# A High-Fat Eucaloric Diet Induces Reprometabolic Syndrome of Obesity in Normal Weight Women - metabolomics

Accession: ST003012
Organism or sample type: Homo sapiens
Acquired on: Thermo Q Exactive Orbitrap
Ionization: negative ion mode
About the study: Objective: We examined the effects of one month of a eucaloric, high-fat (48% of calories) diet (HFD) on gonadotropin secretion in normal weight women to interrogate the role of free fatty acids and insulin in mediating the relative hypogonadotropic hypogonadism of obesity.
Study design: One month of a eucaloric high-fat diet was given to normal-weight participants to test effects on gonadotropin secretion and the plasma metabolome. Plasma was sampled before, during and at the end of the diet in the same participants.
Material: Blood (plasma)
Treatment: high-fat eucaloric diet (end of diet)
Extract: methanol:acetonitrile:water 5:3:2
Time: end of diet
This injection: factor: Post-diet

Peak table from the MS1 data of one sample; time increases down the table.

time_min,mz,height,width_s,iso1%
0.11,115.002,1.7e4,6,-
0.13,173.046,1.0e4,7,-
0.15,88.987,1.1e5,2,-
0.15,172.965,1.2e4,14,-
0.16,72.992,1.4e5,19,-
0.16,93.008,4.6e4,17,-
0.17,311.902,1.0e4,11,-
0.21,274.897,1.1e4,16,-
0.22,172.949,1.2e4,9,-
0.23,115.002,1.5e4,9,-
0.23,169.086,1.1e4,10,-
0.23,234.932,1.0e4,18,-
0.26,172.965,1.2e4,6,-
0.27,115.002,1.6e4,5,-
0.30,145.051,1.4e4,2,-
0.32,88.987,1.0e5,8,-
0.32,110.969,1.0e4,22,-
0.36,145.051,1.5e4,5,-
0.39,117.931,1.1e4,4,-
0.39,172.965,1.1e4,4,-
0.39,72.992,1.3e5,5,-
0.39,93.008,3.5e4,7,-
0.39,145.051,1.4e4,6,-
0.40,115.002,1.4e4,6,-
0.40,172.949,1.3e4,5,-
0.43,94.982,2.0e4,3,-
0.43,160.917,1.1e4,4,-
0.43,83.026,1.0e4,4,-
0.46,216.853,3.3e5,1,-
0.46,116.924,4.1e4,3,-
0.47,369.983,2.1e5,1,-
0.47,464.973,1.5e5,1,-
0.47,446.929,1.1e5,1,-
0.47,718.993,1.0e5,1,-
0.47,447.927,9.3e4,1,-
0.47,368.985,3.3e5,2,-
0.47,370.980,1.1e5,2,-
0.48,692.016,3.9e5,1,61
0.48,696.512,2.3e5,1,62
0.48,522.007,2.1e5,1,46
0.48,380.999,2.0e5,2,-
0.48,303.003,1.9e5,2,-
0.48,299.009,1.8e5,2,-
0.48,521.008,1.7e5,1,86
0.48,523.005,1.4e5,1,41
0.48,290.006,1.2e5,3,-
0.48,77.225,7.9e4,1,-
0.48,317.991,7.9e4,2,-
0.48,87.250,6.3e4,2,-
0.48,445.969,6.2e4,4,-
0.48,313.996,5.9e4,1,-
0.48,703.006,5.1e4,2,-
0.48,161.960,4.9e4,1,-
0.48,77.447,4.6e4,1,-
0.49,304.001,3.9e5,3,-
0.49,687.027,3.0e5,2,69
0.49,641.090,2.8e5,4,31
0.49,686.027,1.9e5,1,99
0.49,86.751,1.7e5,3,-
0.49,229.984,1.3e5,3,-
0.49,362.999,1.3e5,5,-
0.49,259.013,1.2e5,3,-
0.49,510.524,1.1e5,1,-
0.49,143.959,1.1e5,4,-
0.49,689.024,1.0e5,2,-
0.49,257.009,8.0e4,5,-
0.49,292.001,6.8e4,2,-
0.49,192.503,6.7e4,2,-
0.49,305.999,6.5e4,1,-
0.49,861.031,6.1e4,1,-
0.49,188.947,6.0e4,1,-
0.49,185.994,5.6e4,2,-
0.49,229.960,4.6e4,2,-
0.49,84.946,4.6e4,1,-
0.49,145.955,4.3e4,2,-
0.49,386.014,4.1e4,1,-
0.49,87.001,4.1e4,2,-
0.50,174.955,3.3e5,2,-
0.50,680.040,2.7e5,3,-
0.50,188.971,2.6e5,2,-
0.50,100.039,2.1e5,4,-
0.50,852.045,1.3e5,2,-
0.50,71.012,9.2e4,3,-
0.50,842.060,8.2e4,2,-
0.50,262.009,6.9e4,2,-
0.50,75.227,5.8e4,2,-
0.50,183.516,3.7e5,2,-
0.50,365.005,3.6e5,6,-
0.50,412.983,3.2e5,1,-
0.50,100.998,2.7e5,2,-
0.50,677.541,2.5e5,2,57
0.50,171.000,2.3e5,2,-
0.50,496.046,2.3e5,2,47
0.50,834.074,2.2e5,2,-
0.50,172.008,2.2e5,1,-
0.50,202.987,2.1e5,2,-
0.50,681.035,1.6e5,3,-
0.50,214.025,1.4e5,4,-
0.50,649.046,1.2e5,2,-
0.50,323.001,1.2e5,2,-
